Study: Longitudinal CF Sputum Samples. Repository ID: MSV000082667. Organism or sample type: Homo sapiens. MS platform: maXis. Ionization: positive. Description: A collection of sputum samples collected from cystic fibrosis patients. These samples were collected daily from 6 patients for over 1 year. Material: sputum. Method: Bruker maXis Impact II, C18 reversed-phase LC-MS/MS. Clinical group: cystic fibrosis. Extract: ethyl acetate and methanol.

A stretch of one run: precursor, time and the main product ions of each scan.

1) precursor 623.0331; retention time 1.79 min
99.9898 [7]
132.1003 [5]
227.0762 [5]
228.9784 [7]
289.9388 [8]
331.9570 [22]
350.0695 [5]
351.9599 [6]
373.9650 [8]
391.9821 [13]
393.9696 [26]
394.9829 [7]
415.9840 [6]
456.0045 [11]
457.9817 [8]
469.9671 [5]
475.9918 [10]
477.9894 [41]
478.9877 [9]
494.0107 [10]
495.9957 [6]
499.0199 [5]
540.0071 [63]
540.1359 [6]
541.0190 [10]
558.0146 [23]
559.0459 [6]
623.0318 [100]

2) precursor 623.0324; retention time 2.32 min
182.9655 [5]
246.9119 [4]
310.9293 [4]
331.9429 [6]
332.9328 [5]
349.9507 [4]
352.9550 [9]
384.8604 [5]
393.9676 [10]
395.9663 [5]
413.9783 [26]
415.9888 [7]
418.3173 [5]
455.9892 [13]
458.9912 [6]
475.9850 [8]
477.9931 [22]
478.0748 [5]
478.9822 [5]
494.0113 [6]
496.0016 [5]
520.9952 [6]
524.2715 [4]
540.0034 [77]
541.0154 [11]
558.0141 [42]
559.0220 [10]
623.0319 [100]

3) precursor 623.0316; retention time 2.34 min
103.9874 [5]
127.9824 [7]
228.1320 [4]
235.9436 [5]
244.1045 [5]
252.9921 [5]
278.8635 [5]
287.9457 [9]
298.1013 [4]
311.9439 [5]
331.9501 [10]
351.9548 [6]
353.9655 [6]
373.9588 [8]
391.9816 [6]
393.9716 [14]
413.9814 [7]
415.9780 [16]
455.9819 [19]
476.0002 [8]
477.0031 [7]
477.9922 [33]
482.8885 [5]
540.0103 [53]
541.0206 [7]
558.0101 [16]
602.0174 [9]
623.0348 [100]

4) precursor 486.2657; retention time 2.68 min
127.0819 [43]
155.0779 [100]
195.0763 [13]
195.1135 [24]
229.1540 [14]
243.1271 [16]
244.1295 [33]
252.1035 [13]
252.1347 [21]
256.1208 [14]
259.0634 [17]
283.1773 [19]
284.1827 [21]
312.1753 [44]
341.6858 [14]
349.1886 [13]
360.7086 [26]
364.1396 [13]
380.2269 [80]
381.2342 [20]
409.2264 [46]
409.7374 [37]
410.7346 [12]
449.4913 [17]
464.2620 [16]
475.4908 [17]
477.2863 [24]
486.2679 [35]

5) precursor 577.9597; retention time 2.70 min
127.0819 [100]
128.0819 [10]
155.0782 [62]
167.1129 [15]
195.1103 [8]
226.1137 [21]
244.1235 [10]
252.1092 [18]
253.1210 [9]
319.1478 [8]
351.6676 [8]
352.1573 [8]
354.1785 [18]
363.1594 [8]
380.1939 [13]
390.2094 [29]
390.7209 [8]
438.7346 [21]
439.2383 [17]
477.2432 [13]
487.2611 [62]
487.7603 [36]
491.1929 [9]
508.2209 [8]
526.6006 [10]
558.9418 [11]
559.2867 [16]
577.9614 [32]

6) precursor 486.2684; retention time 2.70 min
126.0513 [15]
127.0826 [49]
127.1376 [6]
129.0653 [6]
155.0778 [100]
156.0817 [10]
173.0947 [7]
229.1534 [5]
230.1624 [6]
244.1269 [26]
245.1236 [7]
252.1329 [25]
253.1365 [7]
283.1797 [11]
284.1822 [6]
289.0755 [6]
312.1760 [9]
312.6819 [9]
349.1902 [9]
360.7117 [21]
361.2132 [8]
380.2276 [37]
381.2412 [6]
409.2288 [33]
409.7296 [8]
457.7497 [6]
458.2644 [7]
477.2800 [19]

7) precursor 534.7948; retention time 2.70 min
127.0807 [36]
155.0773 [100]
156.0825 [10]
167.1144 [5]
195.1113 [8]
224.1361 [6]
244.1250 [23]
252.1326 [55]
312.1777 [8]
349.1876 [26]
360.7021 [29]
361.2108 [13]
380.2298 [23]
409.2285 [38]
409.7321 [10]
410.2293 [5]
446.2324 [6]
447.2423 [7]
457.7622 [85]
458.2532 [39]
458.7638 [7]
459.2534 [8]
477.2841 [26]
506.2843 [9]
526.2967 [6]
527.2981 [6]
527.7727 [5]
534.7952 [56]

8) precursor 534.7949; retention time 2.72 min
98.0595 [6]
126.0505 [13]
127.0823 [79]
128.0866 [11]
129.0961 [8]
155.0780 [100]
156.0780 [7]
167.1152 [16]
195.1064 [12]
224.1367 [7]
244.1246 [18]
252.1307 [27]
253.1362 [8]
283.1768 [6]
312.1744 [10]
312.6873 [8]
349.1860 [19]
360.7029 [19]
361.2074 [11]
380.2256 [12]
409.2310 [16]
457.7599 [85]
458.2588 [23]
458.7569 [16]
477.2784 [20]
506.2786 [6]
526.2955 [13]
534.7964 [25]

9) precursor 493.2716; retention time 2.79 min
112.0813 [14]
126.0475 [22]
127.0818 [100]
136.0582 [17]
136.0749 [14]
155.0760 [74]
159.0724 [19]
169.1295 [17]
186.1211 [14]
195.1095 [30]
197.1248 [13]
226.1464 [14]
231.1011 [18]
245.0752 [14]
252.1326 [28]
263.1315 [15]
286.1906 [13]
296.1059 [12]
334.1775 [14]
351.6628 [13]
373.2163 [17]
389.0964 [13]
391.0634 [16]
395.2248 [13]
444.2272 [15]
451.2501 [17]
472.2628 [27]
490.2690 [15]

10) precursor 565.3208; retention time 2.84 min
126.0663 [15]
129.0979 [11]
133.0821 [20]
147.0750 [13]
208.1025 [20]
215.1008 [13]
230.1124 [20]
231.1085 [21]
244.1299 [34]
245.1306 [13]
266.1130 [16]
294.1770 [12]
322.1776 [20]
339.2037 [54]
340.2112 [15]
346.1258 [13]
347.6963 [33]
348.1987 [11]
355.2077 [14]
396.2202 [66]
396.7294 [11]
397.2345 [16]
419.2361 [15]
452.7697 [13]
494.7493 [12]
556.3127 [100]
556.8170 [27]
565.3185 [57]

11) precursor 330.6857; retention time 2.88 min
86.0925 [25]
87.0948 [22]
100.0339 [15]
110.0637 [17]
112.0826 [28]
115.0819 [15]
116.0680 [17]
120.0782 [28]
127.0450 [19]
129.0990 [20]
136.0708 [41]
138.0579 [15]
141.0993 [23]
152.0819 [25]
155.0773 [13]
156.1017 [27]
172.1050 [14]
173.1248 [17]
183.1091 [33]
197.1001 [100]
197.1287 [18]
201.1190 [73]
213.1269 [16]
215.1329 [19]
219.1303 [20]
232.1385 [28]
268.1358 [32]
287.1812 [27]

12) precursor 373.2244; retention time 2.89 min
84.0763 [16]
86.0899 [12]
110.0658 [18]
112.0885 [13]
112.1099 [16]
120.0784 [19]
129.0975 [100]
130.0588 [12]
156.0965 [17]
173.1248 [13]
185.0548 [10]
186.1222 [10]
188.0697 [12]
201.1235 [56]
215.1369 [19]
223.1020 [10]
231.0564 [10]
240.1346 [22]
251.0775 [13]
255.0759 [10]
258.1405 [14]
260.1942 [13]
272.1736 [11]
281.1408 [10]
286.1445 [10]
297.1520 [10]
349.1834 [11]
350.4179 [10]

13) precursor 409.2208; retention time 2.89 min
84.0765 [19]
86.0903 [13]
102.0518 [11]
110.0674 [28]
112.0814 [15]
129.0956 [22]
136.0714 [16]
140.0812 [15]
157.0987 [12]
159.0884 [21]
165.0501 [14]
166.0744 [10]
182.0761 [16]
183.1121 [11]
197.1209 [12]
199.0662 [12]
201.1206 [100]
201.1649 [10]
215.1353 [14]
226.1149 [14]
235.1129 [17]
247.1197 [16]
252.1207 [16]
294.0461 [11]
296.1606 [10]
314.1584 [12]
342.1321 [13]
366.1867 [10]

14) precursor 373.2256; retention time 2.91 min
84.0750 [26]
86.0917 [13]
110.0654 [9]
116.0643 [5]
120.0755 [10]
129.0618 [6]
129.0978 [100]
130.0833 [5]
132.0983 [13]
141.0579 [5]
141.0987 [10]
156.0959 [16]
171.0708 [6]
173.1226 [9]
181.0986 [6]
183.0695 [5]
197.1248 [9]
201.1196 [72]
215.1331 [9]
229.1536 [7]
231.1117 [6]
240.1328 [22]
241.1183 [5]
241.1408 [9]
252.1728 [6]
258.1395 [7]
260.1945 [24]
371.2240 [7]

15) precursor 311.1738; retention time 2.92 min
84.0759 [19]
86.0920 [20]
103.0520 [22]
110.0664 [21]
112.0822 [24]
115.0818 [10]
120.0766 [100]
125.0717 [10]
127.0288 [13]
129.0993 [14]
140.0751 [9]
141.0663 [16]
152.0374 [9]
158.0889 [14]
180.0785 [14]
187.1056 [10]
195.1089 [20]
197.1000 [21]
197.1246 [35]
201.1187 [16]
207.1244 [11]
215.1046 [16]
226.1164 [10]
226.1521 [20]
229.1742 [10]
236.0052 [12]
241.1525 [10]
290.6932 [10]

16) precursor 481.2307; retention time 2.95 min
86.0908 [69]
104.0447 [52]
110.0691 [73]
116.0646 [77]
120.0776 [99]
129.0952 [44]
136.0712 [100]
143.1119 [93]
155.0856 [47]
186.0896 [70]
187.0678 [48]
201.1179 [89]
202.0826 [56]
202.1206 [43]
211.1148 [42]
216.0974 [52]
217.1132 [61]
223.1502 [63]
226.1145 [46]
235.1047 [67]
244.1681 [56]
251.1086 [43]
253.1171 [77]
254.1138 [60]
271.1518 [47]
324.1651 [47]
373.2067 [46]
388.1953 [43]

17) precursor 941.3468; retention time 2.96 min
187.1292 [8]
203.0645 [9]
230.0814 [8]
273.1567 [30]
274.0877 [12]
275.0957 [9]
294.1458 [23]
345.1377 [10]
414.1404 [8]
423.1898 [10]
432.1346 [19]
446.1502 [8]
618.3055 [8]
630.2046 [16]
648.1993 [14]
649.2220 [9]
662.2796 [10]
665.2367 [11]
669.2851 [11]
676.8607 [8]
758.2435 [10]
759.2792 [10]
776.2590 [19]
777.2715 [14]
923.3219 [9]
938.4319 [10]
938.4753 [9]
941.3426 [100]

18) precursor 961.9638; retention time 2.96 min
116.0646 [8]
203.0987 [11]
213.1215 [7]
274.0841 [8]
336.1376 [7]
354.1399 [7]
458.3195 [12]
508.1870 [9]
566.3195 [15]
618.0897 [9]
648.8151 [8]
651.2837 [7]
663.2756 [7]
711.7476 [7]
762.8692 [8]
790.8188 [10]
809.4350 [7]
815.3043 [10]
830.3848 [7]
841.2901 [10]
851.9182 [7]
861.9346 [7]
862.3993 [10]
919.3686 [8]
958.9620 [8]
959.3602 [7]
959.9756 [13]
961.9699 [100]

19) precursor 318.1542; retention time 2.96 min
84.0745 [31]
110.0675 [54]
116.0872 [11]
118.0800 [13]
120.0762 [19]
129.0964 [34]
130.0628 [12]
130.1030 [9]
131.0438 [9]
132.0763 [9]
136.0342 [11]
136.0747 [15]
140.0307 [10]
145.0609 [10]
161.0455 [11]
171.0727 [15]
173.1259 [100]
177.1109 [10]
188.0703 [23]
193.0818 [10]
205.0958 [14]
209.0278 [12]
246.0421 [9]
247.1992 [10]
249.1820 [9]
251.0673 [10]
255.1566 [11]
295.1262 [9]

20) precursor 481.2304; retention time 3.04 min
98.0544 [19]
116.0686 [17]
120.0760 [16]
129.0997 [30]
136.0714 [100]
137.0725 [16]
159.0713 [29]
169.0565 [27]
183.1451 [21]
187.0676 [48]
188.0740 [20]
201.1201 [72]
203.1044 [28]
213.0822 [18]
219.1321 [26]
229.1147 [17]
231.0862 [16]
236.0913 [17]
249.1212 [18]
251.1459 [20]
253.1135 [35]
263.1382 [41]
377.6725 [18]
392.1788 [23]
456.2905 [24]
469.2180 [20]
470.2215 [25]
472.2293 [21]

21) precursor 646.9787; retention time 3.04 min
116.0678 [8]
132.0724 [9]
172.1105 [8]
187.1426 [9]
200.1376 [9]
203.0985 [100]
229.1151 [17]
229.1521 [12]
240.1042 [10]
243.1255 [10]
286.1368 [9]
305.1374 [10]
311.1775 [9]
353.1859 [8]
358.1653 [11]
427.2182 [11]
478.4143 [8]
538.2859 [9]
584.2443 [9]
620.2160 [10]
627.3172 [9]
632.8311 [9]
638.8869 [10]
640.6456 [9]
644.0177 [9]
644.2877 [10]
645.2910 [9]
645.3455 [14]

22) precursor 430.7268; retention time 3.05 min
84.0397 [10]
86.0946 [10]
89.0554 [11]
102.0531 [10]
110.0650 [12]
129.0980 [26]
133.0826 [16]
141.0972 [11]
173.1250 [17]
177.1074 [14]
183.1096 [11]
184.0961 [10]
186.0867 [12]
186.1256 [13]
195.1062 [11]
200.1373 [10]
201.1218 [100]
229.1128 [16]
229.1524 [36]
241.0843 [11]
243.1304 [10]
256.1309 [10]
257.1664 [10]
258.1432 [14]
352.1605 [11]
383.1565 [16]
400.1872 [13]
415.2472 [15]

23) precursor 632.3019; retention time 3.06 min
187.1040 [15]
203.1000 [100]
216.1364 [11]
243.1293 [16]
244.1242 [9]
258.1409 [9]
277.1154 [9]
284.1624 [9]
341.1417 [9]
351.2161 [8]
357.1887 [12]
363.1628 [20]
429.2295 [12]
430.1588 [13]
448.2476 [18]
449.2560 [13]
458.1994 [10]
476.2528 [18]
482.2139 [10]
516.2585 [11]
533.2682 [11]
534.2697 [10]
535.1992 [9]
543.2288 [9]
586.2512 [11]
623.2030 [11]
629.3586 [12]
630.3462 [11]

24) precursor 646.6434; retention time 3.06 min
129.0970 [9]
188.1055 [9]
200.1376 [10]
201.1192 [12]
203.1012 [100]
229.1169 [25]
231.0927 [11]
243.1346 [9]
258.1117 [9]
283.1428 [13]
287.1373 [9]
343.1589 [9]
375.1905 [11]
416.1821 [11]
427.2251 [11]
451.1898 [9]
458.2179 [11]
514.2167 [17]
548.3008 [10]
624.3340 [9]
627.3018 [9]
643.2968 [9]
643.3308 [11]
643.7924 [21]
644.2484 [15]
644.3121 [14]
644.3669 [24]
644.7822 [12]

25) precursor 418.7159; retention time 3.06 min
86.0909 [26]
98.0209 [9]
101.0640 [8]
110.0663 [23]
115.0792 [12]
120.0748 [17]
129.0986 [24]
130.0449 [8]
130.0592 [12]
132.0959 [18]
143.1161 [11]
156.0730 [9]
157.1285 [13]
159.1065 [20]
166.0808 [10]
187.1042 [12]
187.1410 [100]
188.0724 [9]
197.1281 [14]
201.1193 [25]
208.1062 [10]
215.1358 [23]
216.1396 [10]
229.1160 [16]
231.1660 [8]
233.1413 [15]
262.1320 [9]
403.1874 [8]

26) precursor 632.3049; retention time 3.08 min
129.1002 [26]
132.0948 [20]
136.0778 [18]
187.1023 [23]
203.0980 [100]
215.1365 [62]
243.1310 [17]
258.1051 [18]
259.0915 [23]
297.1525 [19]
332.1752 [16]
344.1524 [16]
371.1942 [18]
372.1956 [18]
430.1415 [26]
464.2167 [17]
476.2508 [34]
483.2367 [19]
484.2059 [17]
500.2403 [16]
514.2541 [17]
515.2406 [16]
520.2518 [25]
538.7242 [16]
586.2561 [18]
611.5220 [17]
630.3354 [27]
630.3924 [20]

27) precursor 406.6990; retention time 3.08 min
86.0927 [14]
110.0669 [18]
120.0748 [20]
129.1003 [30]
132.0972 [17]
136.0711 [21]
152.1389 [11]
165.0497 [12]
166.0465 [11]
166.0796 [12]
170.1160 [12]
173.0882 [20]
173.1274 [18]
182.0806 [30]
192.0729 [12]
197.1251 [30]
201.1222 [99]
207.1264 [13]
215.1392 [47]
216.0831 [12]
219.1026 [11]
227.0987 [11]
235.1163 [100]
308.1717 [11]
356.1891 [11]
391.2343 [11]
398.1839 [14]
398.2300 [12]

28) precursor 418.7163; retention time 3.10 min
84.0415 [8]
119.0823 [8]
120.0764 [23]
129.0983 [16]
132.0738 [16]
141.0976 [9]
143.1187 [19]
155.0798 [14]
155.1132 [9]
159.0683 [10]
159.1110 [19]
173.1237 [9]
175.1079 [9]
187.1017 [23]
187.1423 [100]
188.1407 [11]
200.1363 [13]
201.1229 [16]
215.1387 [14]
229.1110 [17]
231.1687 [8]
234.1191 [9]
242.0949 [10]
251.1130 [15]
259.0871 [9]
307.1583 [9]
322.1833 [12]
412.1873 [9]

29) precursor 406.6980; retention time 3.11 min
102.0489 [14]
110.0687 [32]
120.0770 [14]
129.0964 [45]
136.0718 [33]
152.1038 [15]
159.1084 [13]
166.0565 [20]
173.0851 [11]
187.1247 [12]
197.1257 [25]
207.1185 [26]
212.0937 [11]
215.1345 [44]
231.1176 [13]
235.1184 [100]
236.1217 [33]
237.1210 [12]
240.1321 [17]
243.1307 [12]
250.1121 [20]
273.1334 [14]
301.1253 [20]
367.1952 [14]
389.6688 [11]
391.7130 [17]
398.1810 [23]
399.1991 [11]

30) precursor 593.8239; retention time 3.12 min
101.0652 [22]
118.0826 [29]
129.0977 [32]
132.0971 [18]
229.1178 [74]
230.1153 [25]
241.0770 [18]
242.1933 [17]
247.1260 [41]
258.1076 [36]
299.2082 [18]
389.2172 [32]
406.2373 [50]
407.2383 [25]
415.2445 [55]
415.7439 [20]
456.7564 [19]
461.7593 [35]
462.2448 [21]
483.3335 [37]
526.7703 [21]
535.2898 [36]
535.7946 [26]
536.2833 [25]
584.8106 [19]
585.3129 [19]
585.8251 [23]
593.8269 [100]

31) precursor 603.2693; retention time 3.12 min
126.0491 [12]
132.0978 [29]
159.0872 [20]
221.0885 [10]
228.1333 [11]
229.1181 [21]
229.1459 [11]
230.1213 [12]
263.1320 [11]
334.1562 [11]
344.1850 [12]
357.1791 [10]
358.1620 [26]
376.1715 [12]
521.6970 [13]
529.7039 [14]
581.7665 [39]
582.2641 [12]
586.2606 [14]
594.2662 [12]
594.7499 [58]
595.2505 [35]
595.7458 [12]
596.2559 [10]
600.2776 [13]
601.2727 [13]
601.3410 [28]
603.2703 [100]

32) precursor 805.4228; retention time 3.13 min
183.1480 [10]
203.0981 [10]
244.1289 [8]
374.2078 [10]
381.2095 [9]
415.2551 [16]
443.7270 [11]
521.7466 [16]
559.3080 [11]
560.2750 [10]
563.2844 [13]
570.2716 [16]
570.7908 [11]
612.8196 [16]
626.8293 [25]
650.2726 [11]
656.0090 [46]
656.3544 [36]
656.6790 [24]
658.0300 [9]
668.2937 [23]
686.3140 [23]
687.3044 [17]
695.8680 [8]
801.4524 [8]
802.3662 [9]
802.8684 [10]
803.3726 [100]

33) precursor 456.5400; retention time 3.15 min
86.0919 [40]
110.0666 [28]
116.0659 [20]
120.0746 [28]
129.0977 [38]
132.0764 [22]
132.0948 [18]
133.0812 [16]
136.0710 [100]
173.1216 [19]
183.1446 [23]
191.0821 [17]
199.1750 [30]
200.1341 [20]
200.1833 [26]
201.0934 [18]
201.1141 [18]
203.0991 [53]
211.1402 [19]
215.1367 [36]
226.0819 [21]
229.1533 [28]
242.1507 [15]
322.1488 [17]
325.1915 [38]
327.1367 [18]
411.2022 [18]
453.1883 [35]

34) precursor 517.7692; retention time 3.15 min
86.0902 [54]
89.0531 [36]
120.0767 [43]
129.0968 [26]
133.0819 [46]
136.0715 [25]
147.0713 [31]
173.0881 [100]
177.1079 [41]
199.1080 [28]
201.0846 [72]
202.0775 [26]
203.0992 [42]
215.1360 [30]
229.1144 [46]
230.1472 [28]
234.1073 [27]
269.1564 [35]
272.1765 [77]
288.1553 [24]
297.1601 [25]
300.1698 [37]
315.1607 [78]
350.1703 [25]
357.1428 [31]
416.2076 [32]
503.3030 [81]
515.2923 [30]

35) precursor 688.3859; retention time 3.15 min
157.0928 [14]
185.0905 [40]
185.1242 [32]
187.1407 [58]
195.1112 [18]
199.1068 [27]
201.1190 [39]
215.1355 [25]
251.1034 [69]
253.1330 [15]
268.1266 [41]
286.1430 [54]
287.1385 [18]
313.1481 [14]
339.1634 [24]
340.1652 [17]
357.1769 [31]
387.2242 [100]
388.2276 [24]
417.1831 [20]
435.1884 [100]
436.1949 [24]
474.2587 [30]
506.2233 [47]
523.2881 [17]
647.3022 [15]
672.2984 [20]
688.3828 [31]

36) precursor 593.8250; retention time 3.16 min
118.0819 [20]
129.0988 [31]
183.1099 [15]
229.1169 [100]
230.1133 [26]
241.0768 [14]
247.1251 [28]
258.1066 [12]
370.2421 [19]
397.7290 [16]
398.2296 [14]
406.2397 [18]
406.7378 [30]
407.2343 [15]
415.2503 [19]
455.3326 [12]
462.2524 [14]
470.7632 [18]
483.3244 [38]
518.2639 [13]
526.2745 [12]
526.7703 [25]
527.2799 [13]
535.2849 [51]
535.7867 [28]
536.2822 [13]
576.2958 [12]
593.8256 [68]

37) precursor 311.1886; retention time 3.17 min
84.0740 [11]
86.0920 [16]
110.0663 [69]
129.1001 [9]
136.0714 [12]
138.0607 [6]
156.0722 [7]
157.1315 [17]
162.0980 [20]
166.0584 [37]
181.1065 [24]
182.1058 [10]
183.1466 [6]
185.1263 [7]
207.1208 [51]
208.1224 [7]
209.1008 [35]
217.1027 [6]
226.1542 [12]
227.1092 [9]
235.1160 [100]
235.1481 [9]
236.1182 [18]
237.0954 [9]
240.1307 [6]
245.1314 [6]
249.1613 [8]
306.1525 [10]

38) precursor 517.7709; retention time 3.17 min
86.0922 [26]
102.0495 [39]
110.0676 [17]
116.0664 [17]
120.0751 [40]
129.0984 [25]
133.0816 [100]
136.0718 [24]
143.1121 [27]
147.0707 [19]
159.0867 [17]
171.1099 [23]
173.0892 [33]
177.1117 [63]
201.0829 [35]
201.1187 [31]
203.1009 [62]
229.1520 [25]
269.1602 [24]
272.1735 [23]
279.1337 [33]
297.1521 [33]
315.1658 [31]
371.2297 [17]
403.2293 [22]
452.2040 [20]
503.3028 [44]
517.7767 [29]

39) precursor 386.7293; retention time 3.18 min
120.0784 [52]
121.0828 [14]
129.0973 [41]
132.0784 [13]
136.0702 [19]
138.0846 [12]
143.1196 [17]
156.0998 [20]
159.0839 [15]
182.0805 [20]
183.1100 [14]
185.1618 [21]
187.0692 [12]
193.0938 [14]
201.1231 [82]
203.1332 [11]
209.0923 [14]
211.1051 [13]
215.1360 [100]
229.1133 [11]
229.1508 [49]
239.1434 [11]
242.1491 [21]
258.1403 [20]
258.1643 [14]
275.1718 [31]
286.1421 [12]
312.1799 [11]

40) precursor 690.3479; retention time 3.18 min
136.0712 [12]
141.0965 [12]
167.0792 [12]
185.0885 [26]
185.1259 [15]
186.0947 [12]
187.1407 [25]
199.1097 [24]
201.1214 [12]
215.1354 [32]
251.1035 [21]
256.1622 [21]
268.1277 [28]
286.1406 [23]
339.1622 [18]
387.2216 [100]
388.2271 [19]
415.2043 [13]
435.1898 [72]
436.1942 [17]
474.2579 [25]
506.2261 [16]
507.2267 [12]
553.2917 [14]
571.3029 [18]
688.3320 [11]
688.3832 [47]
690.3510 [15]

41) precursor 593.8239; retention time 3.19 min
102.0509 [24]
129.0983 [27]
183.1110 [29]
229.1174 [88]
230.1130 [48]
247.1262 [47]
357.1752 [26]
370.2562 [25]
375.1883 [26]
397.7303 [18]
398.2292 [19]
406.2433 [22]
406.7373 [41]
407.2287 [18]
415.2521 [17]
415.7472 [18]
461.7563 [21]
483.3257 [34]
484.3290 [19]
517.7685 [21]
521.2855 [20]
526.7737 [23]
527.2739 [23]
535.2852 [64]
535.7824 [24]
540.3454 [20]
585.3093 [19]
593.8209 [100]

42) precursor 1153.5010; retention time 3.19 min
186.0697 [2]
229.1515 [5]
231.1620 [2]
302.1890 [2]
314.1370 [2]
423.1919 [2]
518.7679 [2]
528.2038 [2]
533.2730 [2]
567.2483 [2]
586.3318 [2]
600.3347 [3]
630.2055 [2]
647.2748 [2]
656.3230 [2]
674.3517 [3]
699.3428 [2]
776.2686 [2]
824.3687 [2]
826.2877 [2]
862.3138 [2]
878.3092 [2]
904.9150 [3]
981.4711 [2]
988.4101 [2]
1125.4143 [2]
1151.5370 [3]
1153.4998 [100]

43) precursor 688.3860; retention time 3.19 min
136.0700 [13]
157.0972 [10]
171.1066 [11]
187.1412 [25]
199.1055 [26]
201.1239 [9]
215.1357 [17]
227.1017 [12]
251.1036 [18]
252.1389 [9]
268.1270 [9]
270.1398 [13]
284.1180 [10]
302.1680 [19]
339.1587 [9]
342.2002 [9]
357.1750 [11]
369.2130 [9]
387.2224 [100]
388.2219 [18]
409.2091 [9]
435.1860 [11]
456.2607 [10]
474.2566 [48]
475.2539 [15]
482.2547 [11]
571.3124 [10]
688.3767 [26]

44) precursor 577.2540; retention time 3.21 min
102.0520 [29]
120.0768 [35]
136.0714 [25]
166.0833 [100]
185.1631 [100]
187.0695 [26]
187.1402 [24]
201.1184 [25]
203.1037 [23]
213.1565 [65]
217.0810 [25]
229.1153 [21]
229.1473 [25]
231.1103 [23]
240.0944 [23]
249.1252 [22]
263.1393 [29]
276.1335 [32]
277.1146 [72]
278.1200 [22]
279.1289 [64]
294.1452 [29]
300.1938 [27]
338.1981 [25]
396.1154 [23]
430.1998 [23]
432.1318 [24]
577.2531 [29]

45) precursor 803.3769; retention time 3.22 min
116.0665 [27]
155.0807 [20]
242.1126 [32]
327.2046 [19]
332.1152 [34]
355.2000 [22]
371.1202 [27]
389.1356 [26]
415.2525 [95]
424.2208 [29]
442.2351 [24]
472.2914 [18]
502.2441 [18]
555.2101 [31]
559.3069 [39]
573.2099 [35]
640.2907 [26]
650.2709 [32]
651.2722 [24]
658.3199 [21]
659.3116 [19]
668.2885 [99]
669.2817 [50]
686.2959 [91]
687.3009 [29]
785.3726 [28]
800.3923 [18]
803.3739 [100]

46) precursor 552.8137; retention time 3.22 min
110.0665 [8]
116.0663 [9]
120.0742 [8]
129.0945 [6]
159.1110 [5]
161.0939 [6]
166.0816 [5]
183.1087 [5]
195.1105 [5]
201.0837 [6]
215.1384 [9]
233.1561 [6]
235.1076 [7]
263.1366 [14]
270.1891 [9]
279.1313 [100]
280.1300 [5]
281.1365 [6]
281.1746 [12]
288.0775 [10]
325.1483 [8]
329.7022 [11]
367.2367 [7]
378.2341 [12]
505.5969 [5]
544.2827 [11]
550.2891 [5]
551.2834 [5]

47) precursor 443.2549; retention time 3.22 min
86.0917 [66]
110.0665 [19]
113.0659 [14]
120.0755 [64]
128.0629 [15]
129.0981 [53]
130.0611 [25]
136.0719 [48]
152.1351 [15]
159.0873 [29]
169.1007 [16]
175.0836 [16]
183.1079 [17]
185.0915 [18]
187.1049 [43]
187.1460 [18]
197.0924 [16]
200.1391 [26]
201.1217 [38]
214.1148 [25]
215.1350 [75]
229.1529 [100]
230.1547 [24]
231.1481 [19]
233.1326 [16]
235.1202 [22]
241.1307 [16]
258.0962 [15]

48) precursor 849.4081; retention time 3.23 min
87.0932 [5]
204.0837 [6]
229.1599 [9]
259.0877 [5]
314.1292 [8]
348.1695 [21]
372.1703 [5]
375.0981 [5]
411.1824 [5]
448.7362 [5]
473.1747 [6]
502.2488 [31]
503.2476 [6]
558.6961 [5]
560.2457 [8]
561.2442 [11]
617.3344 [5]
619.4105 [5]
639.3041 [9]
644.8101 [5]
684.3791 [6]
700.3144 [6]
711.3242 [5]
720.2342 [5]
790.4056 [5]
807.9919 [8]
809.0151 [5]
849.4107 [100]

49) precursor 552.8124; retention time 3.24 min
120.0784 [13]
143.1151 [10]
166.0814 [11]
173.1259 [19]
189.0824 [18]
199.1812 [11]
201.1192 [13]
211.1365 [10]
213.0832 [11]
215.1358 [18]
229.1134 [11]
263.1068 [10]
264.1420 [9]
265.1498 [13]
270.1922 [12]
279.1292 [100]
281.1712 [16]
288.0800 [26]
297.1811 [9]
318.1543 [13]
329.7037 [10]
431.1963 [10]
441.2336 [11]
475.2266 [13]
496.2594 [10]
544.2670 [10]
550.2732 [14]
552.8145 [14]

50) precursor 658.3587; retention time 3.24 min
245.1079 [6]
279.1311 [71]
280.1345 [21]
301.1082 [7]
329.1825 [7]
338.1964 [11]
386.7228 [17]
387.2254 [13]
394.2017 [7]
414.1914 [8]
418.2426 [7]
435.2565 [27]
435.7464 [8]
459.2536 [7]
470.7714 [8]
479.1796 [9]
481.2810 [10]
483.7780 [10]
504.2796 [7]
519.2986 [24]
519.7990 [19]
543.2562 [8]
544.2709 [9]
567.8111 [7]
578.3362 [7]
641.3240 [7]
656.3439 [18]
658.3586 [100]

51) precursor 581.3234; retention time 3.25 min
116.0634 [13]
166.0831 [19]
173.0535 [9]
173.1262 [11]
203.1062 [8]
215.1319 [25]
223.1517 [15]
226.0879 [8]
227.1075 [10]
229.1549 [8]
243.1313 [10]
261.1621 [25]
279.1336 [100]
280.1332 [23]
309.6894 [19]
310.1832 [15]
358.2136 [17]
363.1612 [8]
398.1852 [10]
442.2464 [8]
442.7541 [13]
481.2907 [8]
539.2988 [8]
541.2610 [11]
541.2997 [11]
545.2871 [10]
550.3019 [8]
579.2897 [12]
